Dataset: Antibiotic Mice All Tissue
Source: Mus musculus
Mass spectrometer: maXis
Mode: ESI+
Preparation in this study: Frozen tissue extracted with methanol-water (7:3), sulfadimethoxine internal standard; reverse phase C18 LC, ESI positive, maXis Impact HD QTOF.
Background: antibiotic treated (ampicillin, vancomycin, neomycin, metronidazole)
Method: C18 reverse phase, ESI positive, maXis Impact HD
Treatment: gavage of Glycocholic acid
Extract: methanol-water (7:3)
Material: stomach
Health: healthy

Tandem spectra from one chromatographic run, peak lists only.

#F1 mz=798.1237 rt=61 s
**major (>25%)** 160.0749, 177.1020
**moderate (5-25%)** 622.0220
**minor (<5%)** 175.0446, 178.1062, 179.0898, 375.0485, 444.1407, 484.2058, 624.0181

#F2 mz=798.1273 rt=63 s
**major (>25%)** 160.0762
**moderate (5-25%)** 161.0774, 177.1042, 622.0226, 705.9896
**minor (<5%)** 160.0442, 355.1623

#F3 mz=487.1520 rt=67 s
**major (>25%)** 132.0794, 178.0864, 264.1246, 292.1176, 310.1279
**moderate (5-25%)** 120.0826, 127.0433, 166.0851, 198.0931, 228.1034, 244.0961, 246.1093
**minor (<5%)** 97.0298, 103.0512, 143.0577, 144.0752, 145.0470, 161.0672, 202.0841, 282.1303, 293.1203, 472.1797

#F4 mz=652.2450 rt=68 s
**major (>25%)** 310.1295
**moderate (5-25%)** 127.0369, 136.0700, 166.0886, 176.9949, 178.0836, 226.0782, 264.1177, 292.1180, 293.1308, 311.1374, 472.1841
**minor (<5%)** 85.0287, 97.0202, 144.0614, 146.0587, 179.0862, 208.0755, 289.0205, 308.1122, 348.0968, 455.1726

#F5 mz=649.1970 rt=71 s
**major (>25%)** 292.1159, 310.1283
**moderate (5-25%)** 120.0799, 127.0383, 166.0856, 178.0847, 264.1235, 282.1281, 311.1384, 472.1864, 649.1967
**minor (<5%)** 102.9107, 131.0471, 198.0892, 204.9942, 206.0970, 247.0194, 248.1215, 264.0887, 289.0818, 426.1840, 534.1550

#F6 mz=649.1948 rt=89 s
**major (>25%)** 292.1194, 310.1268
**moderate (5-25%)** 127.0393, 166.0883, 178.0877, 244.1058, 264.1211, 311.1311, 472.1771, 473.1649, 634.2177, 649.1899
**minor (<5%)** 81.0343, 85.0264, 109.0343, 120.0816, 145.0514, 148.0413, 198.0988, 246.1104, 293.1196, 365.1096

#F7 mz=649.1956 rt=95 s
**major (>25%)** 166.0822, 292.1174, 310.1292
**moderate (5-25%)** 85.0304, 133.0165, 136.0585, 144.0771, 145.0472, 174.0434, 178.0888, 244.0955, 246.1138, 264.1216, 282.1328, 290.9429, 295.2940, 300.0970, 311.1194, 472.1710, 473.1902, 493.1560, 649.1967

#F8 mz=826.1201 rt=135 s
**major (>25%)** 188.0701, 205.0966, 622.0286
**moderate (5-25%)** 189.0748, 623.0363
**minor (<5%)** 144.0816, 146.0614, 159.0933, 188.0341, 206.1006, 621.9219, 624.0444

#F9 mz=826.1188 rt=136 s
**major (>25%)** 188.0698, 622.0287
**moderate (5-25%)** 189.0735, 205.0968, 623.0316
**minor (<5%)** 146.0578, 159.0921, 206.1002, 624.0320

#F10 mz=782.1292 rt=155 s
**major (>25%)** 144.0794
**moderate (5-25%)** 145.0836, 161.1062, 622.0149
**minor (<5%)** 84.9818, 110.0697, 145.0254, 145.0490, 156.0602, 161.0843, 196.1257, 244.1290, 320.0802, 473.6925, 549.3022, 556.1827, 623.0350, 636.0865, 725.8635

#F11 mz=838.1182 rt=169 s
**major (>25%)** 217.0964, 622.0266
**moderate (5-25%)** 144.0768, 145.0802, 151.0381, 188.0785, 204.0976, 216.0608, 217.0640, 218.0991, 491.1325, 570.0693, 621.9254, 623.0300, 735.0395, 835.4108
**minor (<5%)** 143.0803, 215.1402, 275.1371, 315.1666, 624.0598, 825.0829

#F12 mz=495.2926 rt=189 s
**major (>25%)** 466.2646, 495.2979
**moderate (5-25%)** 101.0687, 104.0537, 127.0421, 129.1012, 133.0592, 136.0744, 156.0567, 184.1073, 187.1106, 213.1170, 216.1196, 251.1409, 264.1478, 270.1165, 409.2263, 425.1989, 452.2578, 467.2712, 476.2589, 493.2745
